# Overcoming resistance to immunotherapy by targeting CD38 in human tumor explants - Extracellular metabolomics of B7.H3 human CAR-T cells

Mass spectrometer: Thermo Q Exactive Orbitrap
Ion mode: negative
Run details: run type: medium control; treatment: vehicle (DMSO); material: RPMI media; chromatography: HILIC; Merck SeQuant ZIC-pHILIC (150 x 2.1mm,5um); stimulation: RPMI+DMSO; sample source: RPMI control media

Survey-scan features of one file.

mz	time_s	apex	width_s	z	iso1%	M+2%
225.088	236	7.8e5	29	-	-	-
144.056	236	7.7e5	6	-	-	-
228.089	236	7.6e5	6	-	-	-
183.067	236	7.2e5	5	-	-	-
232.924	236	7.0e5	6	-	-	-
119.025	236	6.9e5	5	-	-	-
125.035	236	6.6e5	17	-	-	-
137.035	236	6.5e5	96	-	-	-
201.078	236	6.4e5	5	-	-	-
184.062	236	6.1e5	5	-	-	-
146.036	236	5.8e5	6	-	-	-
174.067	236	5.7e5	5	-	-	-
173.046	236	5.6e5	5	-	-	-
191.094	236	5.2e5	6	-	-	-
196.062	236	5.1e5	6	-	-	-
212.094	236	5.0e5	3	-	-	-
237.089	236	4.8e5	7	-	-	-
116.025	236	4.8e5	7	-	-	-
108.020	236	4.8e5	6	-	-	-
174.077	236	4.7e5	20	-	-	-
199.062	236	4.7e5	8	-	-	-
255.099	236	4.6e5	5	-	-	-
203.093	236	4.5e5	8	-	-	-
166.062	236	4.4e5	5	-	-	-
178.062	236	4.4e5	6	-	-	-
241.084	236	4.3e5	6	-	-	-
164.035	236	4.3e5	24	-	-	-
213.089	236	4.2e5	5	-	-	-
108.057	236	4.1e5	6	-	-	-
204.051	236	4.1e5	20	-	-	-
155.035	236	4.1e5	21	-	-	-
124.040	236	3.9e5	199	-	-	-
208.072	236	3.9e5	8	-	-	-
138.067	236	3.9e5	5	-	-	-
212.056	236	3.8e5	46	-	-	-
164.083	236	3.6e5	5	-	-	-
200.056	236	3.5e5	9	-	-	-
226.073	236	3.3e5	5	-	-	-
164.046	236	3.3e5	7	-	-	-
248.973	236	3.0e5	89	-	-	-
207.088	236	2.8e5	6	-	-	-
223.073	236	2.8e5	7	-	-	-
180.078	236	2.8e5	5	-	-	-
290.105	237	1.3e6	32	1	9	-
117.019	237	5.4e5	16	-	-	-
355.074	237	5.3e5	25	-	-	-
224.020	237	4.8e5	13	-	-	-
136.040	237	4.5e5	31	-	-	-
188.093	237	4.2e5	35	-	-	-
198.991	237	3.7e5	14	-	-	-
248.056	238	4.1e5	20	-	-	-
333.091	239	1.7e6	36	1	19	6
400.112	239	4.1e5	38	-	-	-
291.097	239	3.6e5	36	-	-	-
196.025	240	3.0e5	29	-	-	-
115.040	242	2.3e6	10	-	-	-
258.061	242	4.2e5	32	-	-	-
241.046	242	3.6e5	20	-	-	-
157.077	243	8.9e5	35	-	-	-
122.048	243	3.8e5	28	-	-	-
188.035	243	2.8e5	17	-	-	-
127.003	244	1.8e6	22	-	-	-
169.062	244	1.7e6	24	1	10	-
589.161	244	1.2e6	21	1	29	-
108.033	244	3.4e5	23	-	-	-
429.027	244	3.3e5	31	-	-	-
245.030	245	2.7e6	21	1	11	28
212.002	245	2.0e6	14	1	9	-
222.077	245	6.8e5	28	-	-	-
167.046	245	5.0e5	39	-	-	-
533.113	245	3.9e5	23	1	32	-
152.035	245	3.3e5	31	-	-	-
116.050	245	3.1e5	16	-	-	-
455.023	245	2.6e5	28	-	-	-
186.040	246	6.3e5	23	-	-	-
158.046	246	6.2e5	25	-	-	-
136.059	246	5.6e5	58	-	-	-
198.041	246	4.9e5	31	-	-	-
218.563	246	4.7e5	45	-	-	-
93.046	246	3.5e5	28	-	-	-
170.046	247	2.1e6	16	1	7	-
181.995	247	7.8e5	16	-	-	-
486.136	247	7.8e5	14	1	22	-
383.092	247	6.8e5	35	-	-	-
161.045	247	6.6e5	32	-	-	-
123.061	247	2.7e5	29	-	-	-
249.062	249	2.3e6	14	1	13	-
437.013	249	4.3e5	28	-	-	-
132.057	250	2.4e6	5	-	-	-
172.958	250	2.2e6	6	-	-	-
145.052	250	2.0e6	5	-	-	-
232.924	250	1.6e6	3	-	-	-
171.067	250	1.4e6	5	-	-	-
121.052	250	1.4e6	5	-	-	-
131.036	250	1.4e6	5	-	-	-
163.062	250	1.4e6	5	-	-	-
148.051	250	1.1e6	5	-	-	-
133.040	250	1.1e6	29	1	9	-
157.052	250	1.0e6	5	-	-	-
118.041	250	9.5e5	5	-	-	-
154.947	250	9.3e5	5	-	-	-
133.052	250	9.2e5	5	-	-	-
122.036	250	8.9e5	5	-	-	-
130.041	250	8.6e5	6	-	-	-
159.067	250	8.4e5	5	-	-	-
175.062	250	7.8e5	6	-	-	-
120.057	250	7.4e5	5	-	-	-
134.036	250	7.4e5	6	-	-	-
136.051	250	7.2e5	5	-	-	-
479.197	250	7.0e5	43	-	-	-
186.078	250	6.3e5	5	-	-	-
189.078	250	6.0e5	10	-	-	-
147.067	250	5.4e5	6	-	-	-
187.062	250	5.4e5	5	-	-	-
177.078	250	4.8e5	5	-	-	-
160.051	250	4.5e5	7	-	-	-
172.062	250	4.4e5	5	-	-	-
150.067	250	4.3e5	6	-	-	-
135.031	250	4.1e5	12	-	-	-
194.939	250	3.6e5	6	-	-	-
228.089	250	3.5e5	10	-	-	-
108.020	250	3.3e5	5	-	-	-
146.072	250	3.3e5	7	-	-	-
144.057	250	3.3e5	13	-	-	-
149.047	250	3.0e5	10	-	-	-
191.093	250	2.8e5	14	-	-	-
183.067	250	2.7e5	13	-	-	-
155.082	252	3.8e5	24	-	-	-
124.053	252	2.8e5	27	-	-	-
435.134	255	3.9e5	22	-	-	-
184.080	255	3.1e5	30	-	-	-
154.998	257	1.2e6	16	-	-	-
153.991	258	4.8e5	16	-	-	-
291.089	258	4.5e5	15	-	-	-
365.090	258	3.5e5	14	-	-	-
75.009	259	2.2e6	20	-	-	-
242.012	259	1.1e6	15	-	-	-
103.003	259	9.9e5	21	-	-	-
389.091	259	8.8e5	26	1	20	-
298.943	259	5.1e5	8	-	-	-
544.177	259	3.9e5	15	-	-	-
629.155	259	3.7e5	20	-	-	-
297.084	259	2.8e5	35	-	-	-
141.067	260	2.1e6	17	1	8	-
394.965	260	1.6e6	26	1	17	14
285.025	260	1.3e6	17	1	16	-
438.134	260	7.3e5	62	-	-	-
241.035	260	5.4e5	16	-	-	-
685.203	260	4.5e5	28	-	-	-
131.071	260	4.3e5	32	-	-	-
464.121	260	3.1e5	31	-	-	-
345.065	264	5.2e5	8	-	-	-
215.056	264	3.9e5	25	-	-	-
112.051	265	1.4e6	3	-	-	-
463.118	265	1.2e6	35	-	-	-
474.172	265	5.7e5	17	-	-	-
160.061	265	3.6e5	32	-	-	-
188.986	265	3.0e5	9	-	-	-
224.056	265	2.9e5	23	-	-	-
137.072	266	2.8e6	53	1	11	-
87.009	266	1.8e6	23	-	-	-
96.977	266	8.6e5	105	-	-	-
228.115	266	5.2e5	53	-	-	-
307.135	266	5.2e5	56	-	-	-
360.156	266	3.8e5	46	-	-	-
146.082	266	3.6e5	38	-	-	-
640.219	266	3.1e5	15	-	-	-
277.017	267	1.3e6	9	1	16	-
274.127	267	9.4e5	55	-	-	-
408.105	267	6.5e5	13	1	27	-
230.132	268	6.5e5	53	-	-	-
725.195	268	5.1e5	16	-	-	-
445.073	268	3.1e5	8	-	-	-
389.058	269	5.0e5	51	-	-	-
329.094	270	9.8e5	56	-	-	-
228.117	270	4.1e5	33	-	-	-
263.098	270	3.7e5	46	-	-	-
455.075	270	3.3e5	37	-	-	-
351.076	270	2.8e5	52	-	-	-
541.112	272	1.3e6	32	1	28	-
188.062	272	6.3e5	40	-	-	-
157.087	272	5.0e5	39	-	-	-
189.004	273	1.6e6	30	-	-	-
132.012	273	3.9e5	28	-	-	-
307.141	273	2.6e5	24	-	-	-
89.024	274	2.2e6	38	-	-	-
145.014	274	1.1e6	23	-	-	-
144.103	274	7.1e5	20	-	-	-
211.024	274	6.8e5	11	-	-	-
543.109	275	1.1e6	15	1	26	-
219.051	275	3.9e5	23	-	-	-
96.970	275	3.4e5	231	-	-	-
115.999	275	2.9e5	21	-	-	-
112.047	275	2.8e5	7	-	-	-
164.057	275	2.7e5	10	-	-	-
236.092	276	1.1e6	37	-	-	-
374.087	276	7.3e5	53	-	-	-
315.035	276	6.3e5	28	-	-	-
177.040	276	6.2e5	33	-	-	-
240.085	276	4.2e5	33	-	-	-
